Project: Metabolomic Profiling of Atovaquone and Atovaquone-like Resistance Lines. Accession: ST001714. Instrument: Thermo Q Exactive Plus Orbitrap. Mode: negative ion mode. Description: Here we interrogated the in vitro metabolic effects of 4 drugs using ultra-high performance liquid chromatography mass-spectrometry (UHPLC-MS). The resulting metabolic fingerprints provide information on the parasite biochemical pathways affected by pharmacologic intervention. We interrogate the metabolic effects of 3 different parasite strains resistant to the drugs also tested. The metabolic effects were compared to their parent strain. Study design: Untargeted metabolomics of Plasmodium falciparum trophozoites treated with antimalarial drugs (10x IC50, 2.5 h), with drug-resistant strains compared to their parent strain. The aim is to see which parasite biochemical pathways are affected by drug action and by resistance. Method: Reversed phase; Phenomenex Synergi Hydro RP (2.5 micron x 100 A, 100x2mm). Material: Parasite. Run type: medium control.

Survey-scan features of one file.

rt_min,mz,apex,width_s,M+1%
9.33,164.957,8.9e4,35,-
9.34,132.923,2.0e5,5,-
9.34,195.098,2.0e5,34,-
9.36,157.123,3.5e5,340,-
9.36,119.035,2.1e5,4,-
9.36,102.020,8.7e4,36,-
9.39,171.139,1.8e5,336,-
9.39,160.893,9.1e4,41,-
9.40,198.975,2.1e5,35,-
9.41,127.017,1.1e5,2,-
9.42,113.022,1.4e5,32,-
9.43,209.004,2.7e5,36,-
9.43,132.923,2.0e5,7,-
9.43,118.927,1.3e5,93,-
9.44,204.124,1.5e5,35,-
9.44,128.950,1.4e5,34,-
9.47,155.002,5.0e5,39,-
9.47,158.118,4.6e5,49,-
9.47,305.023,3.6e5,145,-
9.47,180.088,2.8e5,83,8
9.47,131.944,2.5e5,34,-
9.47,181.009,1.7e5,84,-
9.47,143.107,1.6e5,94,-
9.47,260.976,1.5e5,89,-
9.47,85.029,1.1e5,32,-
9.47,113.926,1.0e5,36,-
9.47,200.166,8.1e4,62,-
9.48,117.929,5.6e5,36,-
9.48,211.010,5.1e5,86,7
9.48,156.991,2.6e5,39,-
9.48,114.934,2.3e5,35,-
9.48,162.077,2.1e5,328,-
9.48,198.054,1.5e5,34,-
9.48,272.155,1.5e5,35,-
9.48,145.049,9.5e4,7,-
9.48,99.009,8.0e4,14,-
9.50,121.031,8.7e4,38,-
9.51,119.035,2.1e5,8,-
9.51,132.923,1.9e5,4,-
9.51,180.022,1.7e5,6,-
9.51,101.934,1.4e5,34,-
9.51,102.957,1.3e5,34,-
9.64,132.924,1.1e5,5,-
9.65,167.046,1.0e5,10,-
9.73,132.924,1.1e5,6,-
9.95,138.020,1.9e5,10,9
10.20,215.185,6.2e5,27,6
10.22,250.158,9.6e4,29,-
10.23,274.203,1.2e5,28,-
10.26,296.184,4.4e5,27,-
10.26,260.023,1.9e5,8,-
10.26,276.199,1.2e5,27,-
10.26,372.171,1.2e5,28,-
10.26,272.140,1.1e5,27,-
10.38,309.100,1.3e5,6,17
10.38,179.046,8.4e4,6,-
10.39,265.169,1.9e5,18,13
10.40,345.088,4.8e5,5,13
10.40,171.066,4.4e5,5,9
10.40,145.051,3.2e5,5,-
10.40,210.150,3.2e5,6,13
10.40,313.098,2.7e5,4,13
10.40,194.046,1.8e5,4,-
10.40,174.993,1.8e5,44,-
10.40,320.200,1.2e5,6,18
10.40,199.059,1.2e5,5,-
10.40,319.216,1.0e5,6,-
10.40,256.996,9.8e4,35,-
10.40,336.195,9.7e4,5,-
10.40,329.093,9.7e4,5,-
10.40,318.184,9.3e4,5,-
10.40,285.255,9.2e4,5,-
10.40,289.214,8.2e4,19,-
10.41,117.056,3.6e5,7,5
10.41,384.149,2.9e5,5,13
10.41,127.040,2.7e5,4,-
10.41,321.232,2.3e5,21,15
10.41,132.924,2.1e5,89,-
10.41,354.138,1.8e5,5,12
10.41,335.247,1.4e5,5,-
10.41,328.122,1.1e5,4,-
10.41,333.195,1.1e5,5,-
10.41,136.077,9.9e4,5,-
10.41,291.008,8.6e4,147,-
10.41,331.228,8.0e4,6,-
10.42,463.013,8.1e4,10,-
10.43,381.010,5.0e5,14,11
10.43,189.008,1.5e5,36,-
10.43,230.869,1.4e5,25,-
10.43,366.994,1.1e5,16,-
10.43,161.936,1.0e5,21,-
10.45,201.026,3.3e5,14,8
10.45,159.939,2.5e5,30,-
10.45,456.996,1.7e5,7,16
10.45,204.942,1.4e5,30,-
10.46,284.991,3.7e5,13,8
10.46,343.033,8.8e4,11,-
10.47,374.993,5.7e5,7,10
10.47,316.979,4.6e5,15,10
10.47,210.932,4.3e5,13,5
